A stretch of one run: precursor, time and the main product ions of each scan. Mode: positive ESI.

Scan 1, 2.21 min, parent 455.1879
* 80.9465 -> 33
* 80.9650 -> 18
* 169.9865 -> 63
* 177.2198 -> 4
* 179.8933 -> 6
* 301.0052 -> 11
* 398.0836 -> 55
* 414.8067 -> 12
* 439.6739 -> 11
* 455.1859 -> 100

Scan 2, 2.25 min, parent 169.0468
* 72.0935 -> 27
* 83.9484 -> 41
* 112.1087 -> 17
* 134.0593 -> 100
* 134.0845 -> 15
* 134.1164 -> 4

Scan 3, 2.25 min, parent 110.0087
* 64.0378 -> 3
* 66.0343 -> 100
* 66.0631 -> 7
* 81.0436 -> 73
* 81.0616 -> 12

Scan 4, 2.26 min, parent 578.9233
* 136.0613 -> 100
* 176.0647 -> 15
* 231.0744 -> 7
* 345.1183 -> 7
* 383.8708 -> 7
* 403.8791 -> 7
* 437.7318 -> 17
* 462.9482 -> 12
* 475.8807 -> 8
* 562.9127 -> 26

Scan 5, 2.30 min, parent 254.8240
* 80.9472 -> 100
* 104.1053 -> 33
* 108.0812 -> 62
* 108.1113 -> 6
* 211.0589 -> 57
* 211.0878 -> 6

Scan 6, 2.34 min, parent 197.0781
* 82.9475 -> 74
* 95.9383 -> 40
* 96.9359 -> 79
* 137.9064 -> 6
* 137.9306 -> 12
* 140.9111 -> 40
* 152.9010 -> 100
* 152.9421 -> 5
* 158.9303 -> 26

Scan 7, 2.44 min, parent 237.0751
* 124.0727 -> 100
* 124.1085 -> 8
* 185.8445 -> 16
* 207.8808 -> 91

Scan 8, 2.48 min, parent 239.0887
* 80.9467 -> 71
* 80.9866 -> 3
* 86.0961 -> 100
* 111.0597 -> 9
* 114.9283 -> 28
* 114.9481 -> 8
* 115.1021 -> 28
* 164.0699 -> 78
* 164.9448 -> 10

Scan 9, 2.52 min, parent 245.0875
* 102.0892 -> 100
* 102.1308 -> 5
* 121.8762 -> 60
* 130.0943 -> 16
* 144.0290 -> 53
* 144.0530 -> 5
* 156.0060 -> 13
* 167.0931 -> 5
* 170.1636 -> 15

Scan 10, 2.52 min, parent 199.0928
* 62.0590 -> 78
* 62.0896 -> 5
* 98.0610 -> 58
* 102.0911 -> 100
* 102.1325 -> 4
* 114.0675 -> 5
* 128.0611 -> 63
* 140.9158 -> 76
* 140.9460 -> 9
* 173.8141 -> 15

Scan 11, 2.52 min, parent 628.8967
* 91.0964 -> 28
* 136.0593 -> 100
* 232.0792 -> 30
* 447.8340 -> 68
* 448.6875 -> 58
* 454.7192 -> 25
* 476.6934 -> 37
* 513.0095 -> 61
* 583.8867 -> 25
* 613.3917 -> 24

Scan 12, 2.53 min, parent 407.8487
* 84.9582 -> 8
* 154.0883 -> 86
* 209.9242 -> 4
* 266.2525 -> 10
* 302.3053 -> 26
* 312.8287 -> 100
* 352.8427 -> 42
* 354.7661 -> 38
* 367.1523 -> 11
* 390.1826 -> 68

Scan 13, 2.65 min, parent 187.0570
* 60.9362 -> 100
* 60.9501 -> 21
* 100.9558 -> 12
* 100.9883 -> 85
* 101.0300 -> 4
* 102.0844 -> 18
* 124.9893 -> 46
* 125.0218 -> 4
* 153.0876 -> 67

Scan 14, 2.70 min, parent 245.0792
* 70.0633 -> 100
* 97.1196 -> 8
* 98.9762 -> 53
* 107.0331 -> 23
* 129.0048 -> 28
* 166.1490 -> 15
* 182.9959 -> 10
* 214.1576 -> 17
* 239.2814 -> 5

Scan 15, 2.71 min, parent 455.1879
* 69.0331 -> 100
* 69.0565 -> 10
* 101.0679 -> 12
* 106.9972 -> 26
* 138.9048 -> 50
* 207.0192 -> 21
* 268.8789 -> 21
* 285.1235 -> 80
* 348.3667 -> 32
* 455.1861 -> 34

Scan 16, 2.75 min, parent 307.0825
* 74.0049 -> 89
* 76.0210 -> 100
* 76.0370 -> 50
* 85.0510 -> 68
* 87.0131 -> 58
* 115.0053 -> 79
* 147.0155 -> 94
* 164.0681 -> 60
* 172.0781 -> 90
* 205.0650 -> 57

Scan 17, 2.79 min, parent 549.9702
* 112.0459 -> 36
* 136.0619 -> 100
* 250.0909 -> 28
* 380.3297 -> 19
* 449.4234 -> 16
* 514.8704 -> 25
* 514.9473 -> 25
* 524.7841 -> 11
* 531.9587 -> 41
* 532.1577 -> 18

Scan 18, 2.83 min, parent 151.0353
* 66.0170 -> 98
* 66.0500 -> 5
* 68.9798 -> 51
* 69.9336 -> 100
* 69.9641 -> 7
* 77.0378 -> 18
* 77.0561 -> 4
* 84.9570 -> 23

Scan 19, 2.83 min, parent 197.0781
* 89.9385 -> 92
* 113.9626 -> 72
* 113.9841 -> 10
* 120.9524 -> 99
* 138.9175 -> 33
* 138.9388 -> 8
* 138.9638 -> 100
* 140.1751 -> 21
* 147.8184 -> 39
* 170.1371 -> 15

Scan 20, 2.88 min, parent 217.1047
* 80.9469 -> 42
* 90.9033 -> 36
* 99.0425 -> 75
* 111.0441 -> 81
* 111.8921 -> 35
* 136.9286 -> 100
* 156.0469 -> 46
* 176.8938 -> 37
* 200.9179 -> 37
* 217.1011 -> 59

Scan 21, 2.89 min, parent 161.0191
* 86.9090 -> 40
* 88.0113 -> 21
* 92.0447 -> 56
* 96.0995 -> 8
* 102.9401 -> 100
* 102.9968 -> 6
* 104.9912 -> 27
* 116.9755 -> 26
* 155.8210 -> 5
* 157.9013 -> 41

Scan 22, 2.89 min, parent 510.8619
* 62.9259 -> 17
* 136.0617 -> 54
* 221.0826 -> 19
* 260.9447 -> 23
* 348.3409 -> 34
* 390.8271 -> 32
* 444.2773 -> 22
* 474.8537 -> 16
* 476.8023 -> 16
* 510.8605 -> 100

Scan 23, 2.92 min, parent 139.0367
* 79.0725 -> 17
* 93.0606 -> 25
* 93.0959 -> 3
* 97.9689 -> 100
* 98.9352 -> 23
* 98.9606 -> 16
* 100.9323 -> 47
* 100.9696 -> 3

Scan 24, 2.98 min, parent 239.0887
* 93.9738 -> 45
* 99.0451 -> 100
* 134.8895 -> 70
* 141.1446 -> 28
* 166.0594 -> 40
* 170.9095 -> 38
* 172.8614 -> 54
* 175.9180 -> 38
* 178.0647 -> 62
* 209.1034 -> 81

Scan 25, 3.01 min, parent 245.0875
* 101.1052 -> 37
* 108.0004 -> 8
* 127.8842 -> 15
* 129.1022 -> 51
* 136.0594 -> 100
* 136.1144 -> 6
* 157.8959 -> 14
* 160.9088 -> 22
* 227.0673 -> 36
* 239.0128 -> 39

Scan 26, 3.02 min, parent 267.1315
* 70.0636 -> 39
* 84.0439 -> 27
* 189.9659 -> 42
* 190.0273 -> 5
* 212.9418 -> 9
* 217.1803 -> 23
* 218.9274 -> 100
* 227.8466 -> 18
* 236.8559 -> 15
* 265.1309 -> 12

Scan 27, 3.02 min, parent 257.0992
* 68.9807 -> 63
* 68.9966 -> 12
* 84.9571 -> 8
* 90.9020 -> 41
* 129.0520 -> 68
* 131.0285 -> 12
* 146.8583 -> 52
* 176.0524 -> 100
* 198.9286 -> 19
* 221.0355 -> 60

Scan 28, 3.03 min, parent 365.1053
* 84.0431 -> 100
* 136.0589 -> 96
* 215.9112 -> 33
* 259.1810 -> 37
* 298.9572 -> 43
* 298.9741 -> 36
* 320.7652 -> 71
* 320.8544 -> 27
* 360.8159 -> 33
* 365.1073 -> 65

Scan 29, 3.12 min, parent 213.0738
* 71.0489 -> 79
* 71.0722 -> 9
* 72.0810 -> 67
* 84.9584 -> 62
* 132.8881 -> 100
* 132.9204 -> 9
* 141.1106 -> 35
* 147.1762 -> 18
* 164.8667 -> 28
* 203.2166 -> 9

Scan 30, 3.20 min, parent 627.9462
* 97.0284 -> 93
* 136.0600 -> 48
* 256.0808 -> 69
* 332.7600 -> 41
* 422.7945 -> 72
* 506.7433 -> 100
* 509.6589 -> 70
* 550.2305 -> 25
* 554.6658 -> 37
* 600.8965 -> 54

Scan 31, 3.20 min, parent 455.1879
* 280.0076 -> 73
* 280.0703 -> 4
* 287.3546 -> 13
* 296.1215 -> 27
* 342.1221 -> 32
* 368.7956 -> 8
* 396.7376 -> 50
* 410.9150 -> 12
* 455.1842 -> 100

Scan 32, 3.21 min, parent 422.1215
* 136.0597 -> 87
* 154.0313 -> 100
* 172.0401 -> 68
* 214.0715 -> 54
* 233.0582 -> 20
* 254.9705 -> 27
* 296.1100 -> 51
* 313.7975 -> 81
* 358.3984 -> 36
* 370.8367 -> 70

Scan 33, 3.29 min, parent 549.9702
* 136.0609 -> 100
* 137.0627 -> 19
* 245.2115 -> 19
* 300.8494 -> 20
* 347.8319 -> 20
* 375.3139 -> 12
* 474.6923 -> 21
* 501.7180 -> 21
* 531.9593 -> 24
* 534.6646 -> 20

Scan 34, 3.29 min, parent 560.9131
* 97.0275 -> 58
* 164.0538 -> 31
* 335.1242 -> 51
* 366.3106 -> 26
* 383.6528 -> 20
* 407.8473 -> 29
* 469.9974 -> 33
* 494.4296 -> 100
* 510.0671 -> 18
* 560.9095 -> 39

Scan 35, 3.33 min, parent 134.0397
* 60.9854 -> 95
* 75.0028 -> 52
* 76.0044 -> 26
* 80.0872 -> 5
* 86.0180 -> 100
* 86.9388 -> 12
* 93.0932 -> 5
* 94.9784 -> 22
* 102.9423 -> 49
* 119.0358 -> 38

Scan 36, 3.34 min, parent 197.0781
* 87.9590 -> 17
* 94.9646 -> 47
* 96.9613 -> 89
* 113.9627 -> 61
* 120.9513 -> 67
* 122.9503 -> 26
* 137.0578 -> 93
* 138.9622 -> 100
* 140.9558 -> 23
* 151.0599 -> 65

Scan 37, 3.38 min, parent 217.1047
* 82.9440 -> 7
* 98.9357 -> 23
* 117.1108 -> 45
* 132.9041 -> 35
* 136.9195 -> 6
* 146.8962 -> 15
* 171.1528 -> 96
* 180.9180 -> 100
* 201.1840 -> 24
* 217.1047 -> 32

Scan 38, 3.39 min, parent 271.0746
* 97.1173 -> 12
* 97.8587 -> 32
* 150.1326 -> 16
* 156.9783 -> 28
* 171.1505 -> 97
* 176.0914 -> 66
* 190.8678 -> 100
* 202.0040 -> 56
* 232.8057 -> 59
* 252.9049 -> 37

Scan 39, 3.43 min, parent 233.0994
* 142.1232 -> 81
* 145.0152 -> 57
* 145.1198 -> 21
* 146.0214 -> 59
* 175.9166 -> 21
* 191.9380 -> 100
* 198.9299 -> 46
* 199.2051 -> 24
* 199.9316 -> 55
* 215.0821 -> 37

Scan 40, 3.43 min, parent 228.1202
* 84.9600 -> 96
* 105.0667 -> 84
* 105.1005 -> 9
* 112.8961 -> 59
* 124.9908 -> 48
* 129.0388 -> 100
* 134.8949 -> 31
* 141.1219 -> 17
* 185.9456 -> 11
* 214.0826 -> 43

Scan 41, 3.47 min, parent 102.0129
* 60.9862 -> 100
* 61.0608 -> 3
* 62.9285 -> 12
* 62.9825 -> 31
* 72.9356 -> 8
* 78.0329 -> 7

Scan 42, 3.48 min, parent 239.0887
* 84.9571 -> 17
* 85.9442 -> 22
* 130.0282 -> 100
* 162.0770 -> 57
* 163.0613 -> 58
* 163.8654 -> 42
* 179.9319 -> 83
* 200.9144 -> 76
* 221.0672 -> 14
* 224.1132 -> 52

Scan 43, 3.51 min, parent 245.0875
* 72.0829 -> 100
* 84.9609 -> 98
* 87.0572 -> 11
* 110.0986 -> 35
* 110.1502 -> 4
* 125.0461 -> 99
* 130.8891 -> 3
* 145.1056 -> 91
* 145.1639 -> 4

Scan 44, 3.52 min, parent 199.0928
* 62.0605 -> 100
* 85.0625 -> 85
* 98.9339 -> 21
* 102.0904 -> 66
* 102.9425 -> 62
* 102.9862 -> 6
* 113.9660 -> 54
* 115.9795 -> 63
* 133.0125 -> 47
* 171.9044 -> 8

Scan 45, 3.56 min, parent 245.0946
* 65.0129 -> 89
* 131.8582 -> 20
* 165.1252 -> 100
* 174.9560 -> 38
* 188.9067 -> 93
* 193.8460 -> 50
* 194.0675 -> 18
* 205.8836 -> 14
* 232.8335 -> 42
* 245.0969 -> 28

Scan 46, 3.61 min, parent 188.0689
* 70.0657 -> 95
* 74.9988 -> 12
* 84.9581 -> 79
* 102.9577 -> 37
* 105.9599 -> 48
* 114.9787 -> 5
* 128.9265 -> 100
* 128.9415 -> 70
* 140.9684 -> 4
* 148.0342 -> 21

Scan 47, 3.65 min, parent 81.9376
* 62.0738 -> 2
* 65.9645 -> 10
* 81.9372 -> 100

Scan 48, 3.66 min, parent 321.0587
* 102.0896 -> 13
* 136.0596 -> 100
* 151.8949 -> 8
* 178.0690 -> 17
* 192.0769 -> 27
* 196.8859 -> 6
* 197.8004 -> 15
* 215.9040 -> 17
* 215.9272 -> 6
* 236.8565 -> 23

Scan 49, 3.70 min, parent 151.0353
* 66.0183 -> 24
* 67.0183 -> 20
* 68.9819 -> 100
* 69.0119 -> 3
* 69.9834 -> 49
* 70.9784 -> 4
* 82.0116 -> 28
* 84.9361 -> 23
* 111.0104 -> 25
* 112.0743 -> 17

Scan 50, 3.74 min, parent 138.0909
* 66.9846 -> 57
* 67.0196 -> 5
* 93.9707 -> 11
* 95.0739 -> 25
* 95.0838 -> 29
* 95.9713 -> 27
* 120.9534 -> 66
* 121.0123 -> 3
* 121.0375 -> 21
* 138.0928 -> 100

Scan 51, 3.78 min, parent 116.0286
* 60.9860 -> 40
* 70.0650 -> 100
* 70.1047 -> 5
* 74.9311 -> 52
* 74.9724 -> 3

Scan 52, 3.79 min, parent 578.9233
* 131.1639 -> 16
* 136.0602 -> 100
* 327.8799 -> 37
* 349.9595 -> 12
* 374.0103 -> 13
* 431.3362 -> 12
* 444.9236 -> 27
* 462.6628 -> 12
* 544.6262 -> 54
* 560.9110 -> 42

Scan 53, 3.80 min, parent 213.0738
* 112.9650 -> 43
* 112.9904 -> 41
* 113.0097 -> 6
* 134.8978 -> 34
* 140.9164 -> 100
* 176.9112 -> 70
* 189.1033 -> 51
* 197.9787 -> 21
* 198.8857 -> 56

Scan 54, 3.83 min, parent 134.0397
* 60.9862 -> 31
* 62.9811 -> 22
* 64.9271 -> 20
* 75.0020 -> 93
* 78.9834 -> 22
* 88.0737 -> 9
* 92.0226 -> 46
* 92.8993 -> 100
* 118.9198 -> 34
* 119.0348 -> 13

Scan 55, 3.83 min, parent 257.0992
* 73.9248 -> 31
* 102.9244 -> 82
* 104.8971 -> 51
* 172.8610 -> 42
* 173.8664 -> 100
* 179.0133 -> 42
* 188.9068 -> 14
* 198.9270 -> 66
* 200.9168 -> 38
* 222.8592 -> 99

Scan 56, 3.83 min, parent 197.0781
* 110.9751 -> 6
* 110.9880 -> 3
* 121.9512 -> 49
* 124.9395 -> 29
* 138.9648 -> 100
* 139.0322 -> 3
* 140.9559 -> 28
* 166.9578 -> 14

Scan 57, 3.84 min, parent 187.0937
* 83.9819 -> 4
* 86.9407 -> 100
* 86.9775 -> 9
* 87.9037 -> 11
* 100.9557 -> 55
* 101.9489 -> 50
* 114.0910 -> 7
* 123.9641 -> 28
* 130.9075 -> 20
* 143.0401 -> 8

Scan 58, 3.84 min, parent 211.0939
* 60.9854 -> 35
* 94.9979 -> 100
* 122.9668 -> 100
* 130.9739 -> 44
* 140.9328 -> 16
* 140.9677 -> 36
* 151.8943 -> 82
* 152.9005 -> 38
* 159.0908 -> 15
* 194.9718 -> 40

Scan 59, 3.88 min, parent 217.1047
* 96.9595 -> 13
* 130.0461 -> 15
* 132.9720 -> 16
* 136.9308 -> 20
* 159.0875 -> 15
* 165.0628 -> 23
* 172.0962 -> 19
* 198.9279 -> 24
* 199.9295 -> 23
* 217.1044 -> 100

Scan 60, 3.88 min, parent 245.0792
* 74.9300 -> 41
* 113.8583 -> 12
* 128.8719 -> 57
* 129.9136 -> 26
* 140.0083 -> 57
* 198.9332 -> 20
* 202.9947 -> 7
* 208.8696 -> 19
* 209.9272 -> 100
* 218.1328 -> 6

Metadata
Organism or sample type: Homo sapiens
Instrument: 6540 Q-TOF LC/MS
Preparation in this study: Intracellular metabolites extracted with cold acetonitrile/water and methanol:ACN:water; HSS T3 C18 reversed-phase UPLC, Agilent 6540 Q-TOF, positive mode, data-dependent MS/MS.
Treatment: unstimulated control
Time: 16 h
Material: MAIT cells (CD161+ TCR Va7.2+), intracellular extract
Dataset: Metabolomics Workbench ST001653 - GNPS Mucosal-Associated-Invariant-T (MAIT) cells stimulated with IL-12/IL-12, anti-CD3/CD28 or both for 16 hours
